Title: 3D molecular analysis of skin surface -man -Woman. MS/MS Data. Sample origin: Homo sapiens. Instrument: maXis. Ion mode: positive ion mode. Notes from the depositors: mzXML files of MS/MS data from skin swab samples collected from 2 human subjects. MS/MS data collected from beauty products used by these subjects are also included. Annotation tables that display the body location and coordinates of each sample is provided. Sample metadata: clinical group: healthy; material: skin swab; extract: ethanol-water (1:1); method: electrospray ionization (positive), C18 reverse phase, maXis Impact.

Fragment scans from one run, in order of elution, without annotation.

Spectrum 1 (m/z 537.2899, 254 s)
| m/z | rel. int. |
|---|---|
| 535.318 | 100 |
| 535.266 | 80 |
| 178.068 | 43 |
| 408.184 | 41 |
| 113.022 | 38 |
| 235.111 | 38 |
| 307.150 | 38 |
| 262.144 | 37 |
| 364.017 | 36 |
| 530.827 | 36 |
| 111.845 | 34 |
| 320.135 | 34 |
| 351.146 | 34 |
| 355.253 | 34 |
| 254.147 | 33 |
| 337.113 | 33 |
| 285.961 | 32 |
| 294.115 | 32 |
| 335.171 | 31 |
| 477.296 | 31 |
| 415.187 | 31 |
| 410.286 | 30 |

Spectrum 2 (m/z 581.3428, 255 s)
| m/z | rel. int. |
|---|---|
| 579.360 | 100 |
| 184.074 | 48 |
| 547.301 | 48 |
| 266.091 | 46 |
| 133.068 | 43 |
| 388.228 | 43 |
| 210.126 | 42 |
| 265.147 | 42 |
| 544.154 | 41 |
| 191.058 | 40 |
| 467.312 | 39 |
| 579.681 | 39 |
| 535.248 | 38 |
| 365.203 | 35 |
| 246.970 | 35 |
| 357.124 | 35 |
| 562.643 | 35 |
| 571.644 | 34 |
| 398.249 | 33 |
| 307.195 | 33 |
| 381.198 | 33 |
| 383.133 | 33 |

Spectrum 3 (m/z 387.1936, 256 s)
| m/z | rel. int. |
|---|---|
| 245.116 | 100 |
| 371.203 | 100 |
| 178.081 | 96 |
| 324.092 | 96 |
| 127.071 | 92 |
| 385.228 | 90 |
| 155.974 | 88 |
| 359.137 | 88 |
| 277.088 | 86 |
| 110.973 | 82 |
| 123.047 | 82 |
| 245.137 | 82 |
| 248.063 | 82 |
| 265.098 | 82 |
| 295.103 | 82 |
| 323.097 | 80 |
| 340.127 | 80 |
| 329.143 | 78 |
| 242.053 | 75 |
| 345.130 | 75 |
| 385.136 | 75 |
| 219.103 | 73 |

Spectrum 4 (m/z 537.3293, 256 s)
| m/z | rel. int. |
|---|---|
| 535.295 | 100 |
| 152.044 | 53 |
| 332.081 | 52 |
| 349.764 | 50 |
| 439.255 | 50 |
| 137.065 | 49 |
| 160.052 | 48 |
| 337.178 | 47 |
| 480.457 | 46 |
| 495.112 | 46 |
| 167.075 | 45 |
| 389.170 | 44 |
| 187.106 | 43 |
| 346.029 | 43 |
| 479.236 | 43 |
| 286.988 | 42 |
| 337.098 | 41 |
| 534.180 | 41 |
| 447.229 | 40 |
| 319.156 | 39 |
| 279.106 | 38 |
| 303.151 | 37 |

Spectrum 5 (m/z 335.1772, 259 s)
| m/z | rel. int. |
|---|---|
| 324.214 | 100 |
| 315.197 | 88 |
| 333.212 | 88 |
| 213.067 | 84 |
| 216.102 | 81 |
| 333.168 | 81 |
| 222.180 | 74 |
| 292.157 | 71 |
| 307.977 | 71 |
| 289.137 | 69 |
| 143.052 | 67 |
| 263.122 | 67 |
| 210.013 | 62 |
| 277.173 | 62 |
| 153.062 | 59 |
| 318.165 | 59 |
| 217.169 | 57 |
| 312.105 | 57 |
| 91.027 | 55 |
| 160.082 | 53 |
| 227.199 | 53 |
| 311.020 | 50 |

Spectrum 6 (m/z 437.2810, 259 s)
| m/z | rel. int. |
|---|---|
| 435.242 | 100 |
| 435.270 | 81 |
| 351.172 | 48 |
| 263.180 | 42 |
| 167.075 | 39 |
| 171.058 | 36 |
| 209.083 | 36 |
| 133.063 | 35 |
| 234.081 | 33 |
| 280.158 | 33 |
| 314.099 | 33 |
| 329.103 | 33 |
| 323.192 | 32 |
| 217.136 | 31 |
| 308.134 | 30 |
| 359.305 | 30 |
| 401.481 | 30 |
| 435.194 | 30 |
| 202.057 | 30 |
| 389.166 | 29 |
| 143.107 | 27 |
| 239.089 | 27 |

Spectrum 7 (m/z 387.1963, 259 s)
| m/z | rel. int. |
|---|---|
| 351.223 | 100 |
| 135.114 | 90 |
| 143.078 | 85 |
| 227.205 | 82 |
| 207.101 | 79 |
| 252.074 | 75 |
| 205.104 | 72 |
| 277.071 | 72 |
| 213.111 | 68 |
| 279.079 | 68 |
| 162.065 | 66 |
| 254.080 | 66 |
| 369.135 | 62 |
| 351.195 | 59 |
| 367.168 | 59 |
| 249.146 | 58 |
| 267.056 | 58 |
| 325.086 | 58 |
| 227.127 | 56 |
| 327.127 | 56 |
| 181.050 | 55 |
| 105.072 | 54 |

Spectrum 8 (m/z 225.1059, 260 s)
| m/z | rel. int. |
|---|---|
| 225.110 | 100 |
| 123.089 | 30 |
| 209.165 | 29 |
| 223.104 | 23 |
| 124.151 | 21 |
| 97.067 | 20 |
| 161.094 | 19 |
| 109.098 | 17 |
| 177.949 | 17 |
| 217.084 | 17 |
| 165.090 | 16 |
| 209.120 | 16 |
| 167.065 | 16 |
| 191.188 | 14 |
| 181.044 | 7 |
| 210.264 | 4 |

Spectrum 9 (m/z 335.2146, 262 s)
| m/z | rel. int. |
|---|---|
| 277.180 | 100 |
| 333.211 | 96 |
| 131.089 | 72 |
| 315.211 | 69 |
| 242.815 | 68 |
| 132.964 | 65 |
| 222.104 | 60 |
| 262.725 | 60 |
| 123.082 | 58 |
| 131.941 | 56 |
| 217.154 | 53 |
| 233.099 | 53 |
| 270.106 | 53 |
| 235.133 | 51 |
| 163.060 | 50 |
| 267.964 | 50 |
| 122.831 | 49 |
| 150.068 | 49 |
| 231.070 | 49 |
| 150.085 | 47 |
| 256.832 | 47 |
| 293.243 | 47 |

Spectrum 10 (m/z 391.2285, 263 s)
| m/z | rel. int. |
|---|---|
| 373.223 | 100 |
| 217.143 | 77 |
| 245.141 | 69 |
| 133.059 | 63 |
| 177.087 | 63 |
| 183.102 | 62 |
| 276.145 | 62 |
| 262.118 | 56 |
| 223.140 | 55 |
| 335.168 | 53 |
| 121.101 | 52 |
| 214.106 | 50 |
| 302.137 | 49 |
| 325.108 | 49 |
| 374.225 | 49 |
| 389.222 | 49 |
| 356.244 | 47 |
| 155.108 | 44 |
| 206.126 | 44 |
| 389.217 | 43 |
| 83.075 | 42 |
| 355.227 | 42 |

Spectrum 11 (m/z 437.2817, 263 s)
| m/z | rel. int. |
|---|---|
| 437.288 | 100 |
| 435.270 | 38 |
| 435.233 | 35 |
| 435.185 | 23 |
| 143.085 | 22 |
| 279.159 | 22 |
| 233.917 | 20 |
| 245.069 | 20 |
| 271.091 | 20 |
| 235.145 | 19 |
| 277.241 | 17 |
| 95.048 | 17 |
| 251.153 | 17 |
| 261.111 | 17 |
| 412.200 | 17 |
| 167.075 | 16 |
| 109.094 | 16 |
| 210.126 | 16 |
| 92.061 | 16 |
| 136.965 | 16 |
| 262.067 | 16 |
| 163.083 | 15 |

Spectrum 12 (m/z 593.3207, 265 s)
| m/z | rel. int. |
|---|---|
| 593.327 | 100 |
| 365.136 | 64 |
| 145.102 | 57 |
| 236.854 | 53 |
| 588.535 | 50 |
| 557.512 | 50 |
| 589.342 | 50 |
| 466.219 | 49 |
| 195.115 | 48 |
| 379.179 | 48 |
| 455.266 | 48 |
| 323.093 | 46 |
| 463.263 | 46 |
| 315.147 | 45 |
| 342.686 | 44 |
| 193.155 | 42 |
| 220.951 | 42 |
| 478.260 | 42 |
| 479.271 | 42 |
| 525.151 | 42 |
| 237.090 | 41 |
| 280.164 | 41 |

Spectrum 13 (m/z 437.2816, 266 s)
| m/z | rel. int. |
|---|---|
| 437.288 | 100 |
| 435.267 | 89 |
| 251.158 | 37 |
| 296.695 | 25 |
| 239.071 | 23 |
| 313.354 | 22 |
| 199.153 | 22 |
| 197.077 | 21 |
| 218.064 | 21 |
| 243.094 | 21 |
| 375.136 | 21 |
| 232.239 | 20 |
| 197.978 | 20 |
| 435.204 | 19 |
| 208.096 | 19 |
| 356.894 | 19 |
| 409.270 | 19 |
| 417.266 | 19 |
| 117.076 | 18 |
| 291.171 | 18 |
| 417.168 | 18 |
| 283.080 | 18 |

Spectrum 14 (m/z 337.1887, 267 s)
| m/z | rel. int. |
|---|---|
| 335.190 | 100 |
| 335.218 | 82 |
| 304.109 | 64 |
| 160.133 | 61 |
| 192.238 | 57 |
| 259.236 | 57 |
| 204.973 | 56 |
| 277.108 | 56 |
| 271.724 | 54 |
| 329.811 | 54 |
| 207.105 | 51 |
| 208.011 | 46 |
| 123.047 | 43 |
| 128.062 | 40 |
| 259.964 | 40 |
| 321.172 | 39 |
| 120.095 | 38 |
| 105.049 | 37 |
| 139.038 | 37 |
| 253.136 | 36 |
| 259.807 | 34 |
| 334.145 | 32 |

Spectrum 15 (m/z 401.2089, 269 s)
| m/z | rel. int. |
|---|---|
| 213.124 | 100 |
| 111.082 | 83 |
| 205.852 | 82 |
| 384.348 | 82 |
| 389.673 | 82 |
| 384.243 | 80 |
| 160.988 | 78 |
| 261.175 | 78 |
| 357.120 | 78 |
| 97.109 | 75 |
| 157.102 | 75 |
| 260.160 | 75 |
| 151.118 | 73 |
| 171.102 | 73 |
| 215.123 | 73 |
| 335.244 | 68 |
| 318.168 | 67 |
| 203.063 | 65 |
| 268.160 | 65 |
| 121.063 | 63 |
| 293.168 | 63 |
| 299.217 | 63 |

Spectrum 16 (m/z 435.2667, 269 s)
| m/z | rel. int. |
|---|---|
| 435.267 | 100 |
| 433.205 | 34 |
| 231.121 | 24 |
| 433.262 | 23 |
| 432.710 | 20 |
| 189.118 | 19 |
| 350.680 | 18 |
| 430.316 | 18 |
| 255.058 | 16 |
| 219.221 | 16 |
| 195.057 | 15 |
| 227.133 | 15 |
| 419.224 | 15 |
| 213.056 | 15 |
| 249.143 | 15 |
| 167.077 | 15 |
| 433.222 | 15 |
| 177.092 | 14 |
| 223.131 | 14 |
| 287.147 | 14 |
| 401.222 | 14 |
| 415.240 | 14 |

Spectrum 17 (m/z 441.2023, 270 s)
| m/z | rel. int. |
|---|---|
| 105.065 | 100 |
| 174.106 | 83 |
| 183.145 | 83 |
| 265.160 | 81 |
| 185.132 | 79 |
| 160.995 | 76 |
| 215.062 | 76 |
| 398.225 | 71 |
| 189.064 | 68 |
| 193.130 | 67 |
| 245.141 | 67 |
| 425.129 | 67 |
| 160.145 | 65 |
| 267.127 | 65 |
| 320.145 | 65 |
| 385.265 | 63 |
| 389.264 | 63 |
| 291.100 | 62 |
| 156.953 | 60 |
| 234.139 | 60 |
| 404.313 | 60 |
| 425.248 | 60 |

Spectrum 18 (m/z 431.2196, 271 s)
| m/z | rel. int. |
|---|---|
| 429.202 | 100 |
| 245.165 | 72 |
| 152.047 | 70 |
| 227.123 | 70 |
| 228.139 | 69 |
| 177.134 | 65 |
| 413.219 | 65 |
| 414.215 | 65 |
| 171.094 | 64 |
| 214.091 | 64 |
| 187.090 | 63 |
| 274.144 | 63 |
| 393.229 | 60 |
| 225.097 | 59 |
| 123.089 | 58 |
| 184.075 | 57 |
| 391.096 | 57 |
| 277.091 | 56 |
| 431.222 | 56 |
| 101.113 | 53 |
| 289.692 | 53 |
| 306.233 | 53 |

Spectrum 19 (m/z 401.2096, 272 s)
| m/z | rel. int. |
|---|---|
| 401.214 | 100 |
| 383.205 | 53 |
| 207.076 | 35 |
| 272.128 | 27 |
| 340.751 | 27 |
| 133.097 | 24 |
| 249.073 | 24 |
| 263.086 | 24 |
| 133.022 | 24 |
| 213.135 | 23 |
| 303.037 | 23 |
| 385.254 | 23 |
| 208.077 | 23 |
| 318.197 | 23 |
| 376.182 | 23 |
| 135.084 | 22 |
| 141.095 | 22 |
| 160.990 | 22 |
| 169.124 | 21 |
| 229.090 | 21 |
| 365.192 | 21 |
| 301.137 | 20 |

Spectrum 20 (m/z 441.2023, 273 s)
| m/z | rel. int. |
|---|---|
| 441.204 | 100 |
| 439.227 | 18 |
| 408.064 | 14 |
| 192.044 | 12 |
| 163.086 | 12 |
| 261.230 | 11 |
| 413.174 | 11 |
| 425.195 | 10 |
| 426.266 | 10 |
| 109.100 | 10 |
| 438.283 | 10 |
| 237.115 | 9 |
| 303.125 | 9 |
| 315.129 | 9 |
| 367.180 | 9 |
| 439.285 | 9 |
| 260.108 | 9 |
| 257.014 | 9 |
| 408.285 | 9 |
| 409.943 | 9 |
| 207.070 | 9 |
| 370.115 | 9 |

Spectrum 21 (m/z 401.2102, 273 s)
| m/z | rel. int. |
|---|---|
| 399.191 | 100 |
| 275.206 | 53 |
| 157.027 | 51 |
| 228.123 | 45 |
| 320.035 | 44 |
| 379.121 | 43 |
| 269.076 | 42 |
| 108.973 | 41 |
| 343.188 | 41 |
| 367.248 | 41 |
| 193.122 | 39 |
| 293.210 | 38 |
| 393.651 | 38 |
| 149.002 | 37 |
| 249.080 | 37 |
| 344.210 | 37 |
| 356.135 | 37 |
| 245.137 | 33 |
| 318.875 | 33 |
| 323.194 | 33 |
| 246.217 | 32 |
| 303.096 | 31 |

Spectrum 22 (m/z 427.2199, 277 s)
| m/z | rel. int. |
|---|---|
| 425.214 | 100 |
| 425.249 | 50 |
| 285.863 | 34 |
| 145.104 | 31 |
| 409.158 | 30 |
| 362.155 | 30 |
| 203.180 | 28 |
| 341.133 | 28 |
| 425.170 | 28 |
| 296.747 | 27 |
| 396.222 | 26 |
| 209.080 | 26 |
| 295.127 | 26 |
| 194.119 | 25 |
| 245.138 | 25 |
| 317.093 | 25 |
| 209.152 | 24 |
| 281.876 | 24 |
| 347.066 | 24 |
| 177.126 | 23 |
| 121.101 | 23 |
| 327.235 | 23 |

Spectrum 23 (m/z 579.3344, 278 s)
| m/z | rel. int. |
|---|---|
| 576.125 | 100 |
| 367.157 | 75 |
| 413.101 | 70 |
| 417.185 | 69 |
| 577.330 | 69 |
| 232.130 | 66 |
| 529.402 | 64 |
| 577.751 | 64 |
| 251.154 | 62 |
| 287.042 | 62 |
| 307.192 | 62 |
| 223.143 | 61 |
| 335.175 | 61 |
| 572.662 | 61 |
| 447.301 | 58 |
| 213.114 | 57 |
| 222.080 | 57 |
| 301.141 | 57 |
| 235.173 | 56 |
| 381.221 | 56 |
| 439.130 | 56 |
| 531.851 | 56 |

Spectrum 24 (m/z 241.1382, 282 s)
| m/z | rel. int. |
|---|---|
| 163.076 | 100 |
| 241.139 | 58 |
| 230.118 | 49 |
| 221.046 | 39 |
| 239.206 | 35 |
| 149.133 | 34 |
| 164.077 | 33 |
| 239.130 | 33 |
| 105.036 | 30 |
| 178.996 | 25 |
| 204.845 | 23 |
| 221.137 | 21 |
| 123.117 | 20 |
| 164.844 | 17 |
| 205.164 | 15 |

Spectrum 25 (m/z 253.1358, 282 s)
| m/z | rel. int. |
|---|---|
| 214.120 | 100 |
| 251.163 | 65 |
| 163.078 | 48 |
| 251.123 | 48 |
| 149.060 | 44 |
| 109.100 | 44 |
| 245.131 | 41 |
| 93.072 | 39 |
| 137.128 | 38 |
| 236.946 | 38 |
| 227.088 | 37 |
| 173.136 | 36 |
| 183.821 | 35 |
| 195.096 | 35 |
| 216.931 | 35 |
| 217.157 | 33 |
| 237.179 | 33 |
| 177.163 | 32 |
| 181.165 | 28 |
| 170.124 | 27 |
| 206.072 | 18 |
| 208.134 | 8 |

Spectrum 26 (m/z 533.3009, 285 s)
| m/z | rel. int. |
|---|---|
| 261.104 | 100 |
| 223.134 | 74 |
| 391.246 | 74 |
| 241.100 | 72 |
| 461.235 | 72 |
| 372.193 | 71 |
| 436.235 | 71 |
| 515.281 | 71 |
| 227.060 | 70 |
| 514.158 | 70 |
| 153.082 | 68 |
| 291.191 | 68 |
| 395.161 | 65 |
| 157.100 | 64 |
| 219.144 | 62 |
| 123.045 | 61 |
| 307.132 | 61 |
| 318.886 | 61 |
| 320.847 | 61 |
| 373.226 | 61 |
| 531.250 | 61 |
| 417.258 | 59 |

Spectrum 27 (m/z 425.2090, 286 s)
| m/z | rel. int. |
|---|---|
| 251.135 | 100 |
| 279.089 | 94 |
| 423.226 | 87 |
| 393.256 | 81 |
| 297.004 | 73 |
| 300.165 | 71 |
| 270.043 | 69 |
| 147.043 | 63 |
| 142.992 | 61 |
| 203.139 | 61 |
| 391.289 | 61 |
| 391.340 | 61 |
| 237.115 | 60 |
| 240.097 | 60 |
| 113.974 | 59 |
| 209.117 | 59 |
| 271.098 | 59 |
| 227.054 | 57 |
| 241.156 | 56 |
| 113.944 | 54 |
| 405.190 | 54 |
| 195.104 | 53 |

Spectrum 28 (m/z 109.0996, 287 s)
| m/z | rel. int. |
|---|---|
| 109.099 | 100 |
| 107.052 | 26 |

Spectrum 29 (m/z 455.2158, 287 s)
| m/z | rel. int. |
|---|---|
| 235.163 | 100 |
| 356.071 | 98 |
| 443.310 | 96 |
| 443.788 | 96 |
| 299.169 | 93 |
| 318.097 | 88 |
| 275.190 | 86 |
| 288.214 | 84 |
| 265.134 | 82 |
| 414.668 | 82 |
| 267.118 | 80 |
| 303.193 | 80 |
| 380.257 | 80 |
| 121.074 | 77 |
| 304.959 | 77 |
| 107.084 | 75 |
| 303.221 | 75 |
| 296.188 | 73 |
| 259.097 | 71 |
| 144.180 | 70 |
| 213.076 | 70 |
| 215.059 | 70 |

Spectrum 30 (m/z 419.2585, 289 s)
| m/z | rel. int. |
|---|---|
| 417.231 | 100 |
| 401.243 | 72 |
| 175.079 | 60 |
| 261.120 | 59 |
| 301.110 | 57 |
| 232.163 | 54 |
| 271.094 | 54 |
| 207.827 | 53 |
| 126.061 | 51 |
| 218.087 | 51 |
| 324.895 | 51 |
| 101.027 | 50 |
| 256.175 | 50 |
| 279.149 | 50 |
| 387.158 | 50 |
| 339.155 | 49 |
| 205.093 | 48 |
| 323.115 | 47 |
| 206.089 | 46 |
| 267.202 | 46 |
| 319.181 | 46 |
| 399.240 | 45 |

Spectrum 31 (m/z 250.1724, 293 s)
| m/z | rel. int. |
|---|---|
| 183.099 | 100 |
| 248.138 | 96 |
| 115.112 | 91 |
| 206.126 | 91 |
| 232.075 | 91 |
| 248.235 | 89 |
| 137.060 | 76 |
| 244.182 | 76 |
| 189.123 | 67 |
| 76.964 | 52 |
| 111.126 | 52 |
| 212.011 | 30 |

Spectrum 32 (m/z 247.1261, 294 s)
| m/z | rel. int. |
|---|---|
| 163.055 | 100 |
| 210.126 | 98 |
| 124.991 | 91 |
| 135.003 | 89 |
| 140.920 | 89 |
| 203.148 | 89 |
| 204.105 | 84 |
| 245.098 | 82 |
| 208.076 | 80 |
| 211.113 | 80 |
| 228.090 | 75 |
| 238.121 | 64 |
| 135.049 | 62 |
| 244.256 | 56 |
| 132.985 | 51 |
| 171.034 | 51 |
| 232.139 | 42 |
| 187.136 | 22 |

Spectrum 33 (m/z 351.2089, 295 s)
| m/z | rel. int. |
|---|---|
| 351.213 | 100 |
| 284.119 | 20 |
| 125.094 | 19 |
| 78.975 | 18 |
| 286.995 | 18 |
| 315.172 | 16 |
| 230.085 | 16 |
| 313.182 | 15 |
| 332.662 | 15 |
| 192.108 | 13 |
| 287.170 | 13 |
| 335.189 | 13 |
| 289.164 | 13 |
| 291.823 | 13 |
| 349.197 | 13 |
| 214.120 | 12 |
| 329.319 | 12 |
| 331.059 | 12 |
| 239.126 | 12 |
| 327.084 | 12 |
| 349.124 | 11 |
| 79.965 | 11 |

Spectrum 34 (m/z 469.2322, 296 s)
| m/z | rel. int. |
|---|---|
| 467.224 | 100 |
| 467.261 | 76 |
| 218.794 | 69 |
| 434.143 | 62 |
| 225.115 | 61 |
| 227.120 | 60 |
| 243.125 | 56 |
| 126.101 | 54 |
| 225.064 | 53 |
| 232.163 | 53 |
| 248.279 | 53 |
| 321.075 | 53 |
| 137.137 | 51 |
| 244.048 | 49 |
| 392.215 | 49 |
| 151.110 | 48 |
| 401.461 | 48 |
| 213.090 | 47 |
| 240.041 | 46 |
| 317.101 | 46 |
| 155.083 | 45 |
| 249.080 | 45 |

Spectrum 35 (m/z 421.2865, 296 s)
| m/z | rel. int. |
|---|---|
| 139.084 | 100 |
| 207.096 | 95 |
| 209.117 | 93 |
| 183.112 | 86 |
| 291.205 | 86 |
| 273.100 | 84 |
| 149.065 | 79 |
| 410.214 | 78 |
| 201.082 | 76 |
| 402.271 | 72 |
| 147.045 | 71 |
| 279.119 | 71 |
| 356.135 | 71 |
| 139.003 | 66 |
| 333.105 | 66 |
| 419.697 | 64 |
| 234.197 | 60 |
| 419.247 | 60 |
| 225.166 | 59 |
| 181.087 | 57 |
| 224.876 | 53 |
| 247.177 | 53 |

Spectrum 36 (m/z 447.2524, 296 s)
| m/z | rel. int. |
|---|---|
| 429.242 | 100 |
| 259.155 | 76 |
| 427.227 | 68 |
| 241.142 | 67 |
| 245.144 | 59 |
| 204.125 | 57 |
| 121.098 | 54 |
| 445.216 | 53 |
| 439.267 | 51 |
| 445.341 | 51 |
| 253.148 | 49 |
| 382.259 | 49 |
| 125.097 | 48 |
| 139.113 | 46 |
| 409.256 | 46 |
| 403.133 | 45 |
| 147.120 | 44 |
| 393.224 | 44 |
| 180.996 | 43 |
| 222.115 | 43 |
| 155.105 | 42 |
| 225.106 | 42 |

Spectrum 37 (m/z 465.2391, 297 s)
| m/z | rel. int. |
|---|---|
| 465.244 | 100 |
| 407.240 | 23 |
| 449.167 | 23 |
| 145.099 | 22 |
| 289.154 | 20 |
| 255.144 | 20 |
| 401.289 | 19 |
| 449.285 | 19 |
| 105.069 | 18 |
| 249.139 | 18 |
| 367.233 | 18 |
| 161.132 | 17 |
| 221.149 | 17 |
| 349.176 | 17 |
| 166.075 | 17 |
| 199.089 | 17 |
| 123.042 | 16 |
| 358.257 | 16 |
| 437.225 | 16 |
| 179.113 | 16 |
| 165.089 | 15 |
| 296.229 | 15 |

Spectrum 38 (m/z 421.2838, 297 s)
| m/z | rel. int. |
|---|---|
| 419.235 | 100 |
| 419.271 | 81 |
| 416.863 | 45 |
| 254.106 | 42 |
| 326.264 | 42 |
| 193.986 | 40 |
| 117.070 | 39 |
| 385.234 | 38 |
| 211.131 | 36 |
| 261.143 | 35 |
| 319.064 | 34 |
| 316.144 | 33 |
| 377.167 | 33 |
| 251.132 | 31 |
| 360.177 | 31 |
| 405.238 | 31 |
| 295.189 | 31 |
| 327.163 | 31 |
| 364.165 | 31 |
| 329.074 | 27 |
| 358.193 | 27 |
| 187.891 | 26 |

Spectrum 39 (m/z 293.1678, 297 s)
| m/z | rel. int. |
|---|---|
| 293.172 | 100 |
| 291.166 | 43 |
| 118.901 | 29 |
| 232.024 | 29 |
| 247.127 | 28 |
| 190.138 | 27 |
| 91.059 | 26 |
| 195.099 | 24 |
| 284.150 | 24 |
| 236.138 | 23 |
| 278.226 | 23 |
| 183.103 | 21 |
| 275.205 | 20 |
| 177.089 | 19 |
| 197.136 | 19 |
| 254.893 | 19 |
| 136.071 | 18 |
| 207.139 | 16 |
| 235.127 | 16 |
| 235.050 | 16 |
| 274.210 | 14 |
| 151.106 | 11 |

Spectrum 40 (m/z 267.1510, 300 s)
| m/z | rel. int. |
|---|---|
| 119.090 | 100 |
| 252.205 | 98 |
| 153.089 | 92 |
| 211.212 | 87 |
| 109.094 | 75 |
| 213.163 | 73 |
| 238.170 | 73 |
| 125.095 | 70 |
| 233.183 | 67 |
| 167.082 | 65 |
| 150.913 | 63 |
| 205.081 | 62 |
| 155.145 | 53 |
| 229.074 | 53 |
| 215.152 | 52 |
| 265.141 | 50 |
| 121.978 | 45 |
| 179.081 | 37 |
| 142.063 | 23 |
| 229.110 | 22 |

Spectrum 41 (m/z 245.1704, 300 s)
| m/z | rel. int. |
|---|---|
| 245.172 | 100 |
| 227.159 | 71 |
| 173.136 | 71 |
| 97.103 | 53 |
| 204.902 | 47 |
| 174.140 | 44 |
| 164.152 | 42 |
| 171.107 | 42 |
| 135.056 | 39 |
| 143.108 | 39 |
| 181.161 | 39 |
| 163.148 | 38 |
| 169.087 | 38 |
| 209.158 | 37 |
| 243.125 | 34 |
| 111.117 | 33 |
| 228.169 | 30 |
| 210.157 | 24 |
| 125.097 | 23 |
| 105.073 | 20 |
| 100.136 | 9 |
| 210.195 | 8 |

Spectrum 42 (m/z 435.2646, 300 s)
| m/z | rel. int. |
|---|---|
| 419.256 | 100 |
| 433.257 | 84 |
| 318.157 | 61 |
| 433.229 | 60 |
| 279.851 | 53 |
| 376.185 | 51 |
| 187.133 | 50 |
| 415.261 | 50 |
| 417.273 | 50 |
| 209.085 | 49 |
| 275.123 | 49 |
| 221.774 | 48 |
| 246.142 | 47 |
| 416.238 | 47 |
| 329.208 | 46 |
| 359.233 | 46 |
| 159.094 | 43 |
| 179.902 | 43 |
| 270.151 | 43 |
| 297.131 | 43 |
| 365.180 | 43 |
| 123.040 | 42 |

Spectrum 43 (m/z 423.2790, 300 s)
| m/z | rel. int. |
|---|---|
| 240.233 | 100 |
| 421.237 | 89 |
| 423.282 | 87 |
| 421.296 | 75 |
| 421.253 | 54 |
| 421.226 | 40 |
| 241.261 | 38 |
| 421.266 | 38 |
| 267.163 | 36 |
| 167.103 | 32 |
| 263.157 | 32 |
| 403.245 | 32 |
| 200.084 | 29 |
| 401.289 | 29 |
| 195.063 | 29 |
| 200.955 | 29 |
| 409.311 | 29 |
| 307.150 | 28 |
| 299.158 | 26 |
| 407.067 | 25 |
| 407.204 | 24 |
| 131.114 | 23 |

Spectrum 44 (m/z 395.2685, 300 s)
| m/z | rel. int. |
|---|---|
| 339.217 | 100 |
| 393.228 | 100 |
| 393.234 | 100 |
| 155.108 | 95 |
| 105.076 | 92 |
| 295.240 | 89 |
| 208.266 | 84 |
| 103.055 | 82 |
| 211.099 | 81 |
| 151.116 | 78 |
| 359.267 | 78 |
| 221.161 | 75 |
| 211.143 | 73 |
| 271.170 | 71 |
| 393.331 | 71 |
| 265.143 | 70 |
| 193.124 | 68 |
| 208.171 | 68 |
| 225.088 | 68 |
| 379.261 | 68 |
| 251.113 | 67 |
| 299.079 | 67 |

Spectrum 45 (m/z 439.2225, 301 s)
| m/z | rel. int. |
|---|---|
| 439.228 | 100 |
| 374.912 | 18 |
| 105.033 | 18 |
| 349.150 | 17 |
| 416.311 | 16 |
| 427.282 | 16 |
| 437.300 | 15 |
| 325.159 | 15 |
| 312.154 | 15 |
| 387.221 | 15 |
| 419.260 | 14 |
| 357.195 | 13 |
| 306.073 | 13 |
| 411.282 | 13 |
| 420.280 | 13 |
| 115.972 | 12 |
| 322.296 | 12 |
| 323.154 | 12 |
| 392.187 | 12 |
| 436.252 | 12 |
| 155.105 | 12 |
| 403.217 | 11 |

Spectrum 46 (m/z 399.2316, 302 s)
| m/z | rel. int. |
|---|---|
| 399.236 | 100 |
| 397.257 | 40 |
| 358.174 | 24 |
| 271.091 | 23 |
| 212.135 | 23 |
| 207.141 | 22 |
| 307.788 | 22 |
| 109.104 | 21 |
| 125.102 | 21 |
| 175.069 | 21 |
| 313.122 | 21 |
| 217.145 | 20 |
| 331.132 | 19 |
| 382.290 | 19 |
| 268.140 | 18 |
| 171.097 | 17 |
| 205.127 | 16 |
| 337.226 | 16 |
| 227.126 | 16 |
| 319.220 | 16 |
| 379.245 | 16 |
| 327.156 | 15 |

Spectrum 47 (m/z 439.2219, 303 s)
| m/z | rel. int. |
|---|---|
| 437.240 | 100 |
| 437.284 | 92 |
| 390.140 | 83 |
| 233.117 | 76 |
| 382.138 | 76 |
| 189.129 | 74 |
| 436.244 | 74 |
| 306.202 | 73 |
| 253.034 | 71 |
| 274.902 | 67 |
| 217.151 | 65 |
| 368.883 | 64 |
| 395.177 | 64 |
| 229.144 | 62 |
| 311.086 | 61 |
| 388.722 | 61 |
| 401.034 | 59 |
| 410.189 | 59 |
| 335.179 | 58 |
| 217.119 | 56 |
| 243.132 | 56 |
| 259.153 | 56 |

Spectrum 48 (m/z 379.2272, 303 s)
| m/z | rel. int. |
|---|---|
| 377.166 | 100 |
| 377.197 | 86 |
| 256.121 | 65 |
| 319.661 | 63 |
| 377.310 | 59 |
| 356.947 | 56 |
| 167.067 | 53 |
| 325.251 | 52 |
| 327.188 | 52 |
| 360.234 | 52 |
| 362.242 | 52 |
| 357.143 | 50 |
| 223.089 | 49 |
| 362.193 | 49 |
| 377.723 | 49 |
| 337.200 | 48 |
| 207.087 | 47 |
| 343.195 | 47 |
| 345.202 | 45 |
| 262.067 | 43 |
| 157.819 | 41 |
| 222.086 | 41 |

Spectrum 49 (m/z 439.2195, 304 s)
| m/z | rel. int. |
|---|---|
| 437.277 | 100 |
| 437.266 | 80 |
| 253.136 | 62 |
| 403.269 | 61 |
| 294.683 | 59 |
| 345.692 | 58 |
| 148.058 | 48 |
| 436.285 | 48 |
| 197.075 | 46 |
| 201.124 | 45 |
| 311.139 | 45 |
| 405.306 | 43 |
| 325.229 | 42 |
| 367.183 | 42 |
| 189.055 | 41 |
| 221.123 | 40 |
| 437.063 | 40 |
| 251.122 | 38 |
| 351.150 | 38 |
| 368.137 | 38 |
| 436.252 | 38 |
| 365.096 | 37 |

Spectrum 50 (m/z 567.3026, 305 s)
| m/z | rel. int. |
|---|---|
| 565.372 | 100 |
| 371.148 | 49 |
| 565.275 | 42 |
| 238.136 | 38 |
| 565.294 | 35 |
| 145.066 | 31 |
| 274.104 | 30 |
| 307.118 | 30 |
| 307.188 | 30 |
| 536.478 | 30 |
| 549.711 | 30 |
| 564.277 | 30 |
| 227.123 | 29 |
| 527.883 | 29 |
| 564.351 | 29 |
| 265.033 | 29 |
| 405.238 | 29 |
| 363.219 | 28 |
| 433.227 | 28 |
| 511.733 | 28 |
| 167.064 | 26 |
| 190.097 | 26 |

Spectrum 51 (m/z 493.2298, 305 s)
| m/z | rel. int. |
|---|---|
| 171.120 | 100 |
| 227.168 | 86 |
| 251.119 | 84 |
| 197.119 | 83 |
| 489.235 | 79 |
| 491.282 | 79 |
| 247.073 | 78 |
| 441.292 | 76 |
| 432.407 | 74 |
| 226.126 | 67 |
| 418.250 | 67 |
| 333.174 | 64 |
| 335.222 | 64 |
| 477.299 | 64 |
| 190.000 | 62 |
| 285.786 | 62 |
| 417.249 | 62 |
| 455.261 | 62 |
| 461.222 | 62 |
| 477.329 | 62 |
| 491.236 | 62 |
| 476.069 | 60 |

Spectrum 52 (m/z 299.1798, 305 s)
| m/z | rel. int. |
|---|---|
| 299.182 | 100 |
| 240.237 | 52 |
| 247.076 | 22 |
| 297.204 | 21 |
| 179.108 | 20 |
| 279.202 | 20 |
| 215.851 | 19 |
| 205.161 | 18 |
| 223.166 | 18 |
| 254.248 | 18 |
| 279.232 | 18 |
| 257.247 | 17 |
| 97.063 | 17 |
| 141.170 | 16 |
| 251.163 | 14 |
| 183.139 | 10 |
| 193.121 | 9 |
| 274.899 | 8 |
| 295.096 | 8 |

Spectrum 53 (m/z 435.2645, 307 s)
| m/z | rel. int. |
|---|---|
| 433.256 | 100 |
| 173.107 | 32 |
| 262.131 | 32 |
| 291.150 | 31 |
| 187.114 | 30 |
| 297.872 | 30 |
| 417.266 | 30 |
| 396.673 | 28 |
| 433.367 | 28 |
| 303.189 | 27 |
| 231.021 | 27 |
| 416.164 | 27 |
| 160.100 | 25 |
| 243.830 | 25 |
| 411.173 | 25 |
| 157.105 | 24 |
| 361.239 | 24 |
| 414.287 | 24 |
| 273.189 | 23 |
| 399.274 | 23 |
| 420.394 | 23 |
| 292.116 | 22 |

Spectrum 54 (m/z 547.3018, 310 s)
| m/z | rel. int. |
|---|---|
| 529.295 | 100 |
| 452.243 | 65 |
| 308.162 | 63 |
| 319.174 | 62 |
| 355.218 | 60 |
| 123.082 | 59 |
| 136.074 | 57 |
| 200.107 | 55 |
| 233.114 | 53 |
| 247.117 | 53 |
| 338.236 | 53 |
| 434.151 | 51 |
| 477.569 | 51 |
| 338.263 | 48 |
| 342.197 | 47 |
| 362.223 | 47 |
| 399.231 | 47 |
| 186.084 | 46 |
| 316.274 | 46 |
| 412.288 | 46 |
| 373.222 | 45 |
| 527.343 | 45 |

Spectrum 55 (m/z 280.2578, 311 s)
| m/z | rel. int. |
|---|---|
| 167.082 | 100 |
| 199.086 | 66 |
| 263.244 | 53 |
| 107.066 | 52 |
| 250.248 | 50 |
| 147.118 | 47 |
| 260.160 | 45 |
| 193.088 | 44 |
| 226.953 | 43 |
| 165.082 | 42 |
| 264.166 | 42 |
| 209.114 | 41 |
| 278.253 | 41 |
| 187.046 | 40 |
| 248.242 | 38 |
| 128.064 | 36 |
| 103.934 | 34 |
| 278.181 | 34 |
| 102.894 | 33 |
| 110.056 | 33 |
| 110.916 | 33 |
| 187.218 | 30 |

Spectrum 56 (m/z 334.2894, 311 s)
| m/z | rel. int. |
|---|---|
| 316.283 | 100 |
| 317.287 | 59 |
| 313.165 | 32 |
| 332.282 | 31 |
| 132.098 | 31 |
| 211.108 | 31 |
| 237.160 | 31 |
| 227.200 | 29 |
| 206.123 | 28 |
| 167.064 | 28 |
| 287.180 | 27 |
| 223.101 | 27 |
| 318.161 | 27 |
| 123.045 | 26 |
| 288.159 | 26 |
| 281.255 | 25 |
| 116.137 | 23 |
| 260.767 | 23 |
| 97.067 | 23 |
| 124.118 | 23 |
| 167.134 | 22 |
| 194.974 | 21 |

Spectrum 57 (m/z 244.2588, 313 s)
| m/z | rel. int. |
|---|---|
| 222.112 | 100 |
| 210.925 | 98 |
| 189.165 | 85 |
| 135.052 | 79 |
| 225.091 | 77 |
| 125.896 | 75 |
| 133.102 | 68 |
| 145.066 | 60 |
| 165.117 | 51 |
| 140.913 | 34 |
| 217.198 | 21 |

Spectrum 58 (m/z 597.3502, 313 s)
| m/z | rel. int. |
|---|---|
| 597.351 | 100 |
| 595.339 | 44 |
| 559.356 | 28 |
| 476.491 | 27 |
| 245.187 | 26 |
| 340.281 | 25 |
| 318.200 | 25 |
| 353.241 | 24 |
| 594.354 | 24 |
| 144.001 | 24 |
| 303.155 | 22 |
| 341.170 | 21 |
| 411.169 | 21 |
| 583.323 | 21 |
| 284.052 | 20 |
| 372.208 | 20 |
| 268.127 | 20 |
| 411.218 | 20 |
| 579.341 | 20 |
| 582.770 | 20 |
| 417.164 | 19 |
| 203.111 | 19 |

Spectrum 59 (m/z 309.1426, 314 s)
| m/z | rel. int. |
|---|---|
| 291.193 | 100 |
| 178.081 | 84 |
| 185.095 | 77 |
| 118.041 | 69 |
| 234.099 | 68 |
| 277.121 | 66 |
| 255.095 | 65 |
| 307.141 | 62 |
| 307.203 | 62 |
| 85.999 | 59 |
| 189.089 | 59 |
| 241.091 | 59 |
| 289.150 | 59 |
| 115.056 | 57 |
| 137.060 | 57 |
| 228.078 | 57 |
| 123.038 | 55 |
| 132.052 | 55 |
| 264.217 | 55 |
| 307.161 | 55 |
| 249.127 | 51 |
| 162.068 | 50 |

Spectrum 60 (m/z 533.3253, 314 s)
| m/z | rel. int. |
|---|---|
| 531.295 | 100 |
| 346.225 | 74 |
| 515.319 | 62 |
| 218.158 | 61 |
| 495.356 | 58 |
| 369.231 | 57 |
| 373.217 | 57 |
| 239.092 | 53 |
| 75.948 | 52 |
| 357.225 | 52 |
| 333.170 | 50 |
| 125.100 | 49 |
| 229.148 | 49 |
| 172.103 | 47 |
| 193.108 | 46 |
| 531.001 | 45 |
| 244.829 | 44 |
| 281.138 | 44 |
| 371.183 | 43 |
| 374.225 | 43 |
| 388.239 | 43 |
| 497.314 | 43 |

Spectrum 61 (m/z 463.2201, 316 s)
| m/z | rel. int. |
|---|---|
| 461.293 | 100 |
| 223.092 | 51 |
| 289.790 | 48 |
| 135.079 | 47 |
| 256.165 | 47 |
| 101.059 | 44 |
| 312.221 | 42 |
| 379.233 | 41 |
| 403.169 | 40 |
| 199.148 | 39 |
| 244.088 | 39 |
| 223.131 | 37 |
| 242.149 | 36 |
| 427.304 | 36 |
| 455.346 | 36 |
| 385.124 | 35 |
| 445.248 | 35 |
| 316.204 | 34 |
| 218.938 | 33 |
| 279.136 | 33 |
| 334.173 | 33 |
| 410.133 | 33 |

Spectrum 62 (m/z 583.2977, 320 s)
| m/z | rel. int. |
|---|---|
| 583.306 | 100 |
| 581.359 | 42 |
| 413.212 | 34 |
| 581.328 | 31 |
| 365.134 | 21 |
| 221.131 | 21 |
| 163.065 | 20 |
| 135.038 | 19 |
| 192.994 | 18 |
| 256.073 | 18 |
| 532.341 | 18 |
| 312.098 | 17 |
| 357.188 | 17 |
| 362.284 | 17 |
| 565.336 | 17 |
| 143.114 | 17 |
| 325.233 | 17 |
| 569.341 | 17 |
| 377.217 | 16 |
| 402.314 | 16 |
| 261.101 | 16 |
| 279.162 | 16 |

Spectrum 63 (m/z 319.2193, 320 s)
| m/z | rel. int. |
|---|---|
| 317.208 | 100 |
| 317.286 | 96 |
| 274.048 | 70 |
| 300.189 | 58 |
| 109.062 | 56 |
| 145.106 | 56 |
| 207.064 | 55 |
| 317.168 | 55 |
| 211.090 | 53 |
| 250.249 | 51 |
| 133.070 | 50 |
| 247.208 | 50 |
| 155.115 | 48 |
| 299.282 | 48 |
| 173.112 | 46 |
| 319.220 | 46 |
| 139.001 | 45 |
| 317.111 | 45 |
| 301.248 | 40 |
| 281.265 | 34 |
| 208.142 | 30 |
